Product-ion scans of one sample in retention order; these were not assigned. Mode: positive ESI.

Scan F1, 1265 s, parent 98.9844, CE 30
55.0551 (2), 56.0506 (2), 58.0294 (2), 71.0498 (5), 72.0451 (2), 79.0549 (2), 81.0706 (4), 82.0296 (2), 83.0861 (2), 98.9844 (100)

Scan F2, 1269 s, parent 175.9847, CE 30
74.9383 (2), 86.0068 (2), 88.0221 (100), 89.0255 (3), 114.9569 (17), 115.9642 (7), 116.9729 (6), 117.9799 (15), 128.9512 (3), 130.0325 (90), 131.0361 (5), 132.9670 (7), 133.9747 (2), 143.9592 (3), 161.0086 (6), 161.9704 (4)

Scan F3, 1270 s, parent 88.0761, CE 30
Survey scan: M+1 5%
56.0506 (1), 58.0659 (1), 59.0501 (1), 70.0661 (29), 72.9987 (2), 88.0761 (100)

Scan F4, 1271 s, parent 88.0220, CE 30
56.0506 (4), 58.0663 (4), 59.0501 (2), 70.0661 (100), 72.9987 (8)

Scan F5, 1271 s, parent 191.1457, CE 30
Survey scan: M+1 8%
57.0709 (35), 59.0502 (17), 75.0270 (6), 88.9688 (5), 89.9405 (9), 90.9480 (8), 93.0374 (33), 95.0167 (9), 105.9348 (22), 107.9507 (11), 113.9640 (12), 117.0736 (8), 123.9460 (11), 127.9566 (8), 128.9507 (100), 131.9506 (6), 133.9659 (5), 135.0830 (29), 144.9584 (5), 145.9665 (20), 146.9619 (29), 148.9765 (5), 149.9609 (26), 159.9469 (10), 163.9776 (12), 167.9725 (8), 177.1309 (5), 177.9560 (23)

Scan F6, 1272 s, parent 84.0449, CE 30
55.0551 (1), 56.0506 (20), 56.9659 (1), 69.9620 (2), 71.9524 (1), 84.0453 (100)

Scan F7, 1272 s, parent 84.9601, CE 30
56.0506 (100), 57.0536 (5), 71.9529 (8), 84.9604 (25)

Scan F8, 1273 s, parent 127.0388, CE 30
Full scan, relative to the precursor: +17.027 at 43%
55.0187 (5), 71.0498 (6), 81.0339 (6), 82.0655 (10), 83.0861 (9), 84.0819 (7), 85.0518 (6), 100.0759 (7), 109.0289 (10), 113.9640 (5), 127.0391 (100)

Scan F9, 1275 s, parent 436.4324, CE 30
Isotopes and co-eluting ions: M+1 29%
50.8970 (13), 57.0708 (69), 61.0111 (24), 71.0863 (100), 75.0270 (51), 77.0062 (17), 85.1017 (46), 93.0374 (40), 95.0158 (26), 99.0629 (19), 105.0735 (23), 117.0736 (75), 131.0894 (17), 134.9002 (12), 135.0831 (30), 149.0230 (30), 185.0709 (12), 185.1928 (12), 243.9990 (12), 283.2812 (20), 301.2899 (30), 325.8611 (14), 357.3538 (17)

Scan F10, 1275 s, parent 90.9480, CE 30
53.0108 (3), 55.9349 (4), 58.0298 (4), 59.0308 (2), 60.0451 (5), 65.0389 (3), 70.0661 (8), 72.0816 (100), 72.9377 (18), 73.0851 (4), 83.0487 (2)

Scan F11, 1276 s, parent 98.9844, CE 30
55.0551 (3), 70.0661 (2), 71.0498 (7), 81.0706 (3), 83.0136 (2), 98.9844 (100)

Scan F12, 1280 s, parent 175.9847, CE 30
74.9383 (2), 88.0220 (100), 89.0253 (2), 98.9844 (2), 114.9569 (14), 115.9641 (8), 116.9729 (6), 117.9800 (10), 130.0324 (86), 131.0358 (5), 132.9669 (6), 161.0087 (4), 161.9705 (4)

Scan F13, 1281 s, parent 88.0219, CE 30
56.0505 (5), 58.0662 (4), 59.0501 (4), 68.0503 (2), 70.0661 (100), 72.9987 (11)

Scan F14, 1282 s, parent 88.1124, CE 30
56.0505 (3), 58.0658 (3), 59.0501 (2), 70.0661 (100), 72.0450 (4), 72.9986 (10)

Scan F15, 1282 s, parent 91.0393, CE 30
55.9353 (8), 59.0308 (4), 70.0661 (7), 72.0817 (100), 72.9378 (17), 73.0851 (5), 74.0607 (4)

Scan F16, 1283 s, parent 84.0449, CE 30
55.0551 (1), 56.0506 (19), 56.9659 (1), 69.9606 (2), 71.9524 (1), 84.0453 (100)

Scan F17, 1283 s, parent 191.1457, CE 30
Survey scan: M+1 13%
57.0709 (46), 59.0502 (20), 71.9096 (6), 75.0270 (6), 79.0222 (6), 87.9454 (5), 89.9405 (9), 90.9480 (8), 93.0374 (30), 95.0167 (8), 105.9348 (26), 107.9507 (9), 113.9640 (12), 117.0736 (9), 117.9350 (5), 118.9423 (6), 123.9460 (11), 127.9566 (8), 128.9507 (100), 131.9506 (5), 135.0831 (22), 135.9464 (6), 145.9664 (21), 146.9621 (31), 149.9606 (23), 159.9469 (7), 163.9776 (9), 177.9568 (26)

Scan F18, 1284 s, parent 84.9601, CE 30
56.0506 (100), 56.9659 (5), 67.0551 (3), 68.0253 (3), 71.9530 (6)

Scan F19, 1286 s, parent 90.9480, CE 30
54.9692 (3), 55.9353 (5), 58.0298 (3), 59.0308 (3), 60.0451 (5), 70.0661 (7), 72.0816 (100), 72.9379 (19), 73.0851 (4)

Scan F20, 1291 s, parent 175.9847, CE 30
86.0069 (3), 88.0221 (100), 89.0254 (3), 90.0183 (2), 114.9569 (13), 115.9642 (7), 116.9729 (5), 117.9799 (11), 128.9507 (2), 130.0325 (91), 131.0360 (6), 132.9669 (5), 143.9588 (2), 161.0084 (4), 161.9709 (3)

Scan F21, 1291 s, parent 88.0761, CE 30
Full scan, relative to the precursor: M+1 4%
56.0505 (1), 58.0659 (1), 59.0501 (1), 70.0661 (28), 72.9987 (2), 88.0761 (100)

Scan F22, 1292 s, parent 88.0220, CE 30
56.0505 (4), 58.0663 (2), 68.0503 (2), 70.0661 (100), 72.9987 (10)

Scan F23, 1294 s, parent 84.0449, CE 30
55.0552 (2), 56.0506 (19), 69.9594 (1), 71.9530 (1), 84.0453 (100)

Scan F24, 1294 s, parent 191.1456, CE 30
57.0709 (42), 59.0502 (20), 61.0111 (7), 71.9304 (5), 72.9378 (6), 75.0270 (9), 88.9688 (7), 89.9405 (9), 90.9480 (11), 93.0375 (27), 95.0167 (12), 105.9356 (20), 107.9507 (9), 113.9640 (11), 117.0736 (5), 117.9350 (5), 123.9460 (9), 127.9566 (10), 128.9508 (100), 130.9671 (6), 135.0833 (17), 145.9669 (18), 146.9620 (33), 149.9608 (21), 159.9449 (7), 163.9776 (12), 167.9725 (7), 177.9565 (21)

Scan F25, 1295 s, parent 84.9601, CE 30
56.0502 (100), 56.9655 (6), 67.0551 (3), 71.9530 (8)

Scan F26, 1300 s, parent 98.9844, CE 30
53.0394 (2), 55.0551 (2), 56.0502 (2), 70.0661 (3), 71.0498 (6), 72.1055 (3), 81.0706 (4), 83.0861 (3), 98.9844 (100)

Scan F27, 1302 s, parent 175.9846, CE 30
86.0066 (3), 88.0221 (100), 89.0254 (3), 90.0182 (2), 114.9569 (12), 115.9640 (6), 116.9727 (4), 117.9800 (11), 128.9505 (3), 130.0325 (87), 131.0360 (6), 132.9671 (6), 143.9588 (2), 161.0103 (3), 161.9707 (3)

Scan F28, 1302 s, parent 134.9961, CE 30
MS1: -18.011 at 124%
55.9353 (27), 84.9604 (59), 91.0550 (71), 107.0501 (100), 116.0318 (24)

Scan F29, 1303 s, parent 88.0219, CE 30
56.0505 (3), 58.0659 (4), 59.0501 (3), 70.0661 (100), 72.9986 (11)

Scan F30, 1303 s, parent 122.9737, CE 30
80.0503 (100), 90.9036 (26), 95.0500 (36), 96.0449 (42), 97.0934 (9)

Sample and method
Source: Homo sapiens
MS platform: Agilent 6545 QTOF
Strain: MDA-MB-231
Material: breast cancer cells
Extract: 80% methanol
Genotype: control (empty vector)
This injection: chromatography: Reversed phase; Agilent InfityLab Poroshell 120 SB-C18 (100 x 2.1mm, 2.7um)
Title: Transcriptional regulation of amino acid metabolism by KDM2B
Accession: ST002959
